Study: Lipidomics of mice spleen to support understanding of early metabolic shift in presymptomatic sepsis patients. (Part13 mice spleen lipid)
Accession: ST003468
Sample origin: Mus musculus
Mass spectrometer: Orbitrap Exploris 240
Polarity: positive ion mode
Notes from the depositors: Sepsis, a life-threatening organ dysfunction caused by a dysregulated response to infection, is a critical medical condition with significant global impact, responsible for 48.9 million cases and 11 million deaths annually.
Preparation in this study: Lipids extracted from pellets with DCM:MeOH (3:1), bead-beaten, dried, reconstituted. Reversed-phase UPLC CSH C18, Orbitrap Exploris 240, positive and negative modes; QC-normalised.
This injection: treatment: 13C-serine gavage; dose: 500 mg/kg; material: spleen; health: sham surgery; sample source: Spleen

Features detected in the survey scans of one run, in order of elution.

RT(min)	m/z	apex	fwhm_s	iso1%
9.72	1370.094	7.6e5	5	88
9.72	994.558	4.4e5	10	-
9.72	917.557	4.2e5	10	-
9.72	526.432	4.1e5	12	-
9.72	1148.214	3.1e5	7	-
9.73	814.612	2.1e6	9	16
9.73	1160.232	7.1e5	11	-
9.73	969.571	4.4e5	10	62
9.73	812.507	3.2e5	3	-
9.73	870.657	3.1e5	10	-
9.73	892.544	3.1e5	14	-
9.73	890.541	3.0e5	11	-
9.74	900.571	6.7e5	11	67
9.74	830.074	4.6e5	7	-
9.74	468.389	3.3e5	42	-
9.76	924.270	3.6e6	12	-
9.76	814.535	1.4e6	9	61
9.76	778.576	1.4e6	10	51
9.76	1133.203	4.8e5	11	109
9.76	865.641	4.8e5	8	-
9.76	884.692	4.2e5	10	-
9.76	1260.880	4.1e5	5	56
9.76	962.539	3.6e5	12	-
9.76	1147.218	3.3e5	7	-
9.77	925.272	3.6e6	10	-
9.77	1105.170	3.4e6	10	88
9.77	809.586	2.0e6	12	-
9.77	720.549	1.5e6	9	42
9.77	647.457	1.3e6	6	44
9.77	824.556	1.1e6	10	-
9.77	424.778	7.2e5	9	76
9.77	833.086	7.1e5	9	-
9.77	821.589	6.5e5	6	95
9.77	203.081	6.2e5	6	-
9.77	869.652	5.9e5	10	-
9.77	929.267	4.0e5	8	-
9.77	821.050	3.5e5	5	-
9.77	482.493	3.4e5	7	-
9.78	927.269	2.1e6	8	-
9.78	771.609	2.0e6	10	27
9.78	894.555	9.4e5	12	62
9.78	829.576	5.7e5	8	-
9.78	202.653	5.0e5	10	-
9.78	817.576	4.5e5	9	-
9.78	966.561	4.5e5	10	60
9.78	830.503	3.8e5	10	-
9.79	203.086	1.0e6	10	-
9.79	1132.201	4.3e5	12	-
9.79	304.300	3.3e5	66	-
9.79	846.636	3.0e5	8	-
9.80	883.689	8.1e5	8	-
9.80	686.550	6.8e5	7	54
9.80	868.653	3.9e5	12	-
9.80	870.552	3.4e5	9	76
9.80	862.250	3.3e5	10	-
9.81	808.584	3.7e6	11	-
9.81	839.627	9.2e5	10	26
9.81	825.558	5.5e5	8	63
9.82	858.598	1.0e6	8	51
9.82	920.201	8.7e5	9	91
9.82	1029.171	5.6e5	19	-
9.83	890.282	2.3e6	9	-
9.83	891.283	2.1e6	8	74
9.84	950.249	3.9e6	10	91
9.84	899.140	1.6e6	9	90
9.84	878.160	1.4e6	12	-
9.84	821.627	4.3e5	12	-
9.85	915.116	3.6e6	9	89
9.85	879.159	1.4e6	9	66
9.85	895.095	3.9e5	5	-
9.86	877.159	1.6e6	10	-
9.86	818.567	7.5e5	10	44
9.86	896.070	3.8e5	5	-
9.88	953.248	1.8e6	10	56
9.88	692.523	7.0e5	12	43
9.88	908.202	5.0e5	5	77
9.89	820.621	8.0e5	14	-
9.89	903.140	5.2e5	7	-
9.90	1072.234	9.5e5	10	91
9.91	850.251	1.3e6	15	-
9.91	809.654	8.1e5	11	-
9.91	702.545	5.2e5	18	51
9.92	739.548	5.3e5	17	38
9.92	853.251	3.8e5	11	57
9.92	629.457	3.1e5	8	42
9.93	815.214	1.4e6	9	82
9.93	1086.247	4.6e5	9	88
9.94	1100.266	7.9e5	11	99
10.00	796.621	1.5e6	20	49
10.00	782.607	6.0e5	13	48
10.02	936.305	3.0e5	13	92
10.04	568.566	3.1e5	10	42
10.05	1058.311	9.7e5	10	99
10.05	1032.278	6.5e5	13	63
10.05	733.623	3.8e5	12	44
10.06	750.544	1.9e6	13	47
10.09	760.238	1.4e6	11	73
10.09	1002.247	1.3e6	11	83
10.10	1045.292	4.5e5	13	62
10.10	586.521	3.3e5	9	49
